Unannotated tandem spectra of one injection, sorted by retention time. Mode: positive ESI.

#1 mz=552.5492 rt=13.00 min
278.2917/100;
264.2752/70;
279.2937/28;
265.2790/20;
296.3030/18;
266.2910/17;
250.2595/11;
252.2732/9;
282.2867/9;
297.3058/7;
534.5399/4

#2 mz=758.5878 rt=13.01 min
184.0783/100;
146.9872/13;
185.0838/12;
697.4899/11;
478.3373/9;
151.1510/8;
109.1064/8;
551.5321/7;
717.5327/7;
340.9442/7;
755.4797/7;
186.1116/6;
187.1136/6;
500.3194/6;
240.2429/6;
756.4795/6;
545.6075/6;
735.5890/6;
756.6643/6;
601.5479/6;
125.0012/5;
75.1018/5;
391.3075/5;
700.5054/5;
756.5691/5;
280.2728/5;
328.3556/5;
573.5006/5

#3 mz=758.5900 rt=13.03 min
184.0772/100;
756.5693/14;
146.9836/14;
551.5232/11;
758.5886/8;
573.4919/6;
125.0061/6;
615.5919/6;
153.8684/5;
183.7921/5;
361.2753/5;
479.3571/5;
697.4954/5;
756.4670/5;
492.3789/5;
567.4069/4;
618.5793/4;
574.4960/4;
552.5181/4;
698.4980/4

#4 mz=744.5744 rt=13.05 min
603.5505/100;
604.5539/51;
184.0778/44;
267.2786/16;
605.5614/12;
123.1191/7;
306.2919/7;
109.1034/6;
111.1223/6;
185.0795/6;
337.2855/6;
265.2566/6;
339.2996/5;
697.5060/4;
173.0268/4;
245.2312/4;
341.3137/4

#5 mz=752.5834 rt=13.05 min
389.3175/100;
364.2701/35;
361.2848/34;
280.2826/22;
390.3149/22;
266.2859/21;
279.2707/20;
391.3127/17;
133.1068/15;
161.1348/15;
113.1208/14;
359.2716/14;
376.0950/14;
145.1053/13;
362.2788/13;
389.3823/13;
98.1074/13;
152.1104/13;
282.2996/13;
358.3228/13;
551.5140/12;
149.1395/12;
202.9474/12;
231.1762/12;
338.2771/12;
392.3008/12;
108.0913/11;
122.1021/11

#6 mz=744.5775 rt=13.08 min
603.5527/100;
604.5538/50;
184.0796/42;
263.2443/14;
267.2744/11;
605.5597/10;
337.2762/9;
339.2964/9;
605.6147/7;
310.3292/6;
307.2891/6;
268.2875/6;
308.2082/6;
111.1208/5;
146.9852/5;
185.0863/5;
265.2593/5;
249.2581/5;
279.2523/5;
311.3184/5;
573.4955/5;
306.2907/5;
735.6028/5;
301.2578/5;
134.1111/4;
95.0893/4;
606.5552/4;
93.0744/4

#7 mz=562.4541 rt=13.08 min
526.4770/100;
470.4118/53;
508.4667/45;
562.4539/28;
527.4786/26;
471.4117/24;
509.4694/22;
414.3519/14;
328.2803/8;
384.3336/8;
472.4191/6;
400.3245/6;
560.5530/6;
560.4335/6;
526.4132/5;
452.4007/5;
510.4650/5;
251.1604/4;
528.5543/4;
511.4786/4;
176.1130/4;
415.3481/4;
531.3870/4;
559.5259/4

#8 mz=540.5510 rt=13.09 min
264.2748/100;
282.2879/34;
268.3079/27;
265.2777/19;
284.3029/16;
283.3012/12;
522.5358/10;
252.2704/9;
266.2859/9;
538.2687/8;
95.0950/8;
218.0694/7;
520.5196/7;
300.2953/6;
197.1561/6;
256.2993/6;
283.2679/6;
198.2294/6;
312.3399/5;
273.2676/5;
499.0179/5;
269.3089/5;
467.4768/5;
250.2634/5;
263.2586/5;
253.2732/5;
502.5182/4;
265.2161/4

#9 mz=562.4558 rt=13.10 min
526.4790/100;
508.4672/62;
470.4149/54;
527.4830/47;
509.4686/44;
560.5405/27;
414.3487/23;
562.4549/22;
559.5409/18;
510.4775/16;
528.4900/13;
471.4153/12;
415.3606/10;
526.5742/9;
384.3450/8;
510.2316/8;
173.0877/7;
253.1275/7;
559.3950/6;
468.7166/6;
264.2716/6;
506.7487/6;
559.4432/6;
417.4356/6;
400.3354/6;
528.5831/6;
268.2718/5;
486.1415/5

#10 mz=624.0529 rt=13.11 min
622.0507/100;
540.0229/15;
558.0331/6;
478.0055/5

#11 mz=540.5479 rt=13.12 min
282.2869/100;
264.2758/67;
265.2795/33;
268.3103/21;
283.2931/21;
300.3002/19;
299.3158/19;
538.9621/15;
266.2861/14;
522.5431/14;
520.5179/13;
523.5380/13;
284.2959/13;
301.3138/11;
96.0883/9;
295.2750/9;
114.1108/9;
326.3571/9;
269.3256/8;
256.2787/8;
272.2706/8;
310.3234/8;
282.1772/8;
121.0812/8;
250.2546/8;
95.0892/7;
282.7385/7;
184.0812/7

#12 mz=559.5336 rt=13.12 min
559.5355/100;
526.4772/11;
526.5514/5;
534.6927/4;
539.5530/4;
280.2769/4;
470.4196/4;
116.0770/4;
165.1649/4;
262.2597/4;
509.4689/4;
167.9998/4;
179.0724/4;
508.4734/4;
402.2209/3;
151.1735/3;
263.2747/3;
384.3486/3;
414.3465/3;
551.0694/3;
316.2311/3;
491.5429/3;
419.7090/3;
557.5043/3;
531.7046/3;
488.3837/3;
471.4232/2;
487.4704/2

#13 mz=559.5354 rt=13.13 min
559.5340/100;
526.4742/3;
471.0741/3;
515.0749/3;
543.4019/3;
311.3160/3;
283.2972/3;
557.7579/2;
111.1218/2;
364.1200/2;
557.4626/2;
551.7094/2;
321.2424/2;
470.4168/2;
508.5183/2;
221.1219/2;
300.2902/2;
275.8820/2;
317.1193/2;
239.0100/2;
503.4433/2;
308.3524/2;
514.4382/2;
527.4691/2;
148.9456/2;
522.5682/1;
557.4109/1;
542.5682/1

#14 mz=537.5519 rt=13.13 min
282.2886/100;
299.3160/46;
264.2769/36;
281.3053/24;
283.2917/20;
535.3442/10;
537.5474/8;
265.2817/8;
252.2752/7;
253.2797/6;
284.3009/6;
268.3081/5;
254.2586/5;
300.3120/5;
283.0597/4

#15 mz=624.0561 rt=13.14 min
622.0510/100;
540.0251/15;
558.0374/6;
478.0078/5;
393.9851/4;
624.0531/4

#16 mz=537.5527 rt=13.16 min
282.2882/100;
281.3007/31;
299.3129/26;
283.2909/23;
264.2770/23;
265.2816/10;
300.3131/7;
284.2939/6;
262.2662/5;
256.2746/5;
537.5491/5;
252.2774/5;
310.3240/5

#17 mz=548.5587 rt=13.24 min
264.2766/100;
282.2886/46;
265.2784/34;
236.2477/14;
548.5554/14;
252.2725/13;
546.5068/11;
164.2111/11;
104.1097/10;
324.3391/9;
255.2577/9;
281.2736/9;
506.5304/8;
254.2583/8;
171.1009/8;
176.0162/8;
267.0235/8;
135.1265/8;
211.2122/8;
375.2073/7;
237.2679/7;
253.2782/6;
253.7704/6;
491.4381/6;
267.2769/6;
383.1928/6;
502.4585/6;
546.3748/6

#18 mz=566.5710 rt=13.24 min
264.2775/100;
265.2799/29;
236.2446/19;
282.2886/16;
252.2770/14;
548.5604/5;
283.2929/4

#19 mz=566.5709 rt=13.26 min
264.2780/100;
236.2454/22;
265.2810/18;
282.2890/17;
252.2776/13

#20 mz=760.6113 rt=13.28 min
184.0777/100;
185.0856/9;
478.3470/9;
757.0931/9;
505.0292/8;
66.9034/8;
335.2375/8;
69.9701/6;
721.6382/6;
536.3184/6;
757.5800/5;
697.5094/5

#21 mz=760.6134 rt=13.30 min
184.0795/100;
760.6044/13;
146.9873/12;
478.3467/10;
185.0834/9;
504.3546/9;
125.0085/8;
698.5056/7;
514.2236/7;
573.4971/7;
587.5731/6;
757.5463/6;
756.5764/6;
479.3297/6;
166.0684/6;
707.5193/5;
552.5185/5;
106.8823/5;
758.4059/4;
419.2745/4;
577.5363/4;
585.5127/4;
599.5349/4;
758.5889/4

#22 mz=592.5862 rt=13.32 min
262.2614/100;
280.2711/28;
250.2590/21;
263.2650/19;
281.2737/15;
264.2762/10;
574.5758/8;
251.2655/7;
556.5608/6;
127.0659/6;
252.2733/6;
215.8744/5;
94.0708/5;
312.3360/5;
236.2406/5;
544.5634/5;
147.1222/5;
208.1783/5;
108.0858/5;
250.2960/4;
253.1438/4;
109.1049/4;
189.1677/4;
143.0899/4;
237.2456/4

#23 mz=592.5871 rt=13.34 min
262.2615/100;
263.2674/32;
280.2723/15;
250.2592/15;
264.2773/14;
236.2464/13;
574.5771/8;
556.5693/7;
170.1611/6;
254.2600/5;
234.2344/5;
545.5667/4;
544.4693/4;
137.1388/4;
224.2555/4

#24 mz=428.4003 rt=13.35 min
428.4045/100;
213.0567/13;
215.0780/9;
277.0261/8;
337.1799/8;
82.0555/8;
402.3257/8;
311.7903/7;
167.0458/7;
341.1597/7;
258.0096/7;
411.3146/7;
189.9041/7;
305.2507/7;
329.9806/7;
313.1536/6;
401.2937/6;
414.3964/6;
425.8123/6;
282.1580/6;
322.3271/6;
206.1158/5;
369.2938/5;
425.5006/5;
369.2097/5;
323.8957/5

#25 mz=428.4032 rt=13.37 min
428.4036/100;
426.3710/11;
115.0603/8;
232.8859/8;
239.0385/8;
149.1014/7;
219.0496/7;
413.3860/7;
166.0020/6;
421.9863/6;
215.1133/6;
240.1185/6;
246.1906/5;
426.2720/5;
357.9798/5;
412.3677/5;
171.0416/5;
398.3689/5;
304.2032/5;
125.0020/5;
177.0970/4;
165.0915/4

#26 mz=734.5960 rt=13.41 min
184.0799/100;
734.5952/23;
150.0667/11;
576.2963/10;
186.0834/10;
186.2136/8;
197.0712/7;
653.3768/7;
183.8396/7;
185.0837/7;
392.3182/7;
479.3440/5

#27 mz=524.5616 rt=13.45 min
268.3099/100;
256.2745/27;
269.3117/24;
257.2733/20;
175.1271/17;
137.0637/14;
257.7458/12;
506.5367/11;
287.3217/11;
286.3206/11;
264.2842/10;
246.1573/10;
507.5466/10;
158.1631/9;
266.3013/9;
509.4728/9;
521.3500/8;
524.5693/7;
522.6200/7;
212.1767/7;
130.8977/7;
364.2479/6;
372.2469/6;
510.1775/6;
270.3095/6;
521.4867/6;
522.3859/6

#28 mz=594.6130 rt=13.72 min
264.2835/100;
236.2494/68;
237.2542/19;
265.2861/16;
224.2488/16;
253.2901/15;
577.6108/13;
282.2959/12;
252.2817/11;
283.2995/10;
224.0901/9;
229.0750/9;
225.2551/8;
310.1811/8;
340.4072/8;
340.3683/7;
576.6061/7;
558.5776/7;
180.9037/6;
247.2573/6;
266.2928/6;
558.6123/6;
559.5878/6;
135.1250/6;
208.2233/6;
591.3602/6;
244.1445/5;
578.1653/5

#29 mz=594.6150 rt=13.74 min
236.2505/100;
264.2830/69;
282.2930/35;
237.2520/32;
224.2505/26;
252.2814/18;
265.2870/16;
255.2668/15;
254.2612/15;
247.2636/8;
576.6132/8;
576.6562/8;
214.1306/8;
202.1160/7;
578.6437/7;
110.1126/7;
340.3926/7;
267.2994/7;
313.3436/7;
121.1193/7;
225.2432/7;
305.3513/7;
293.3284/6;
364.3755/6;
90.0281/6;
559.5842/6;
383.0500/5;
592.7002/5

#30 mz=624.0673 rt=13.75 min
622.0655/100;
540.0379/12;
478.0186/10;
456.0190/5;
558.0518/5;
476.0195/4

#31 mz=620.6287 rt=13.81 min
540.0363/100;
262.2676/72;
236.2504/56;
478.0110/56;
476.0322/46;
558.0488/44;
393.9942/40;
456.0154/39;
267.9594/36;
237.2553/36;
415.9997/35;
458.0123/31;
541.0419/25;
291.9558/24;
287.9651/24;
309.9610/22;
264.2861/22;
477.0110/21;
280.2769/20;
310.0310/20;
309.9838/20;
353.9858/18;
271.9524/17;
349.9858/17;
414.0017/17;
617.6983/17;
336.9725/17;
613.1072/16

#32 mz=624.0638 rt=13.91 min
622.0583/100;
540.0324/23;
478.0132/8;
476.0117/8

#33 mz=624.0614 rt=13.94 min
622.0571/100;
540.0309/14;
478.0053/7;
476.0146/6;
624.0646/4;
558.0376/4

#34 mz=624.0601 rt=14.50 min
622.0547/100;
540.0251/17;
478.0090/6;
558.0464/5;
456.0078/4

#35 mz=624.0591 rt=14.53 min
622.0558/100;
540.0322/25;
478.0115/10;
558.0406/7;
393.9881/6;
414.0000/5;
624.0623/5

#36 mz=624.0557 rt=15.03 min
622.0505/100;
540.0239/13;
478.0086/8;
558.0376/8

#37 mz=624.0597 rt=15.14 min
622.0505/100;
540.0223/12;
478.0042/8;
558.0282/7;
331.9637/5;
393.9872/5

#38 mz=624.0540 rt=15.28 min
622.0483/100;
540.0204/17;
393.9768/8;
413.9890/7;
415.9795/6;
455.9995/6;
541.0249/6;
478.0035/6;
476.0056/5;
457.9899/5;
290.9385/4

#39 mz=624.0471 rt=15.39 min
622.0450/100;
540.0186/17;
624.0549/6;
455.9982/5;
476.0034/5;
123.9981/5;
558.0428/5;
415.9760/4;
393.9805/4;
289.9592/4

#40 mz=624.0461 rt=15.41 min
622.0450/100;
540.0204/22;
477.9951/7;
393.9811/6;
456.0040/5;
622.1648/5;
289.9447/4

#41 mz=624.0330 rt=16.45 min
622.0287/100;
540.0054/12;
477.9875/5;
558.0136/4

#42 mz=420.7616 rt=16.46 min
335.1677/100;
163.0150/69;
333.1488/55;
124.9995/42;
336.1707/38;
184.0726/31;
337.1782/29;
355.1924/29;
181.0239/28;
353.1791/26;
185.0093/25;
331.1310/23;
165.0335/20;
334.1610/20;
237.0597/18;
170.9938/18;
339.1978/15;
155.0148/15;
351.1617/15;
321.2099/14;
179.0503/14;
189.0043/14;
184.9836/12;
354.1923/12;
311.2949/12;
235.0600/12;
188.9219/11;
181.0514/11

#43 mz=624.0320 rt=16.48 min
622.0285/100;
540.0043/13;
477.9880/5;
558.0147/4

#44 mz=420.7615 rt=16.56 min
335.1645/100;
355.1899/40;
331.1373/34;
339.2196/34;
163.0138/31;
333.1460/31;
181.0284/23;
184.0721/21;
179.0497/20;
334.1626/20;
336.1792/19;
283.1177/19;
353.1727/19;
351.1631/18;
154.9383/17;
124.9986/17;
331.2146/16;
237.0565/15;
295.1942/15;
240.0971/14;
321.2065/14;
209.0227/14;
340.2184/14;
102.0893/13;
265.0845/13;
255.0317/13;
337.1833/13;
339.1956/13

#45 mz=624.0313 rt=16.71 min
622.0284/100;
540.0043/12;
477.9870/5;
558.0137/4

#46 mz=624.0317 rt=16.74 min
622.0284/100;
540.0043/11;
477.9868/4

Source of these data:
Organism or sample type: Homo sapiens
Acquired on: maXis
Preparation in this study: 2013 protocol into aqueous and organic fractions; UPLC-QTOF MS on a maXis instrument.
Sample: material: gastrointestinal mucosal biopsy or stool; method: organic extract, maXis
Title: Human dataset
Keywords: Human, Gastrointestinal tract
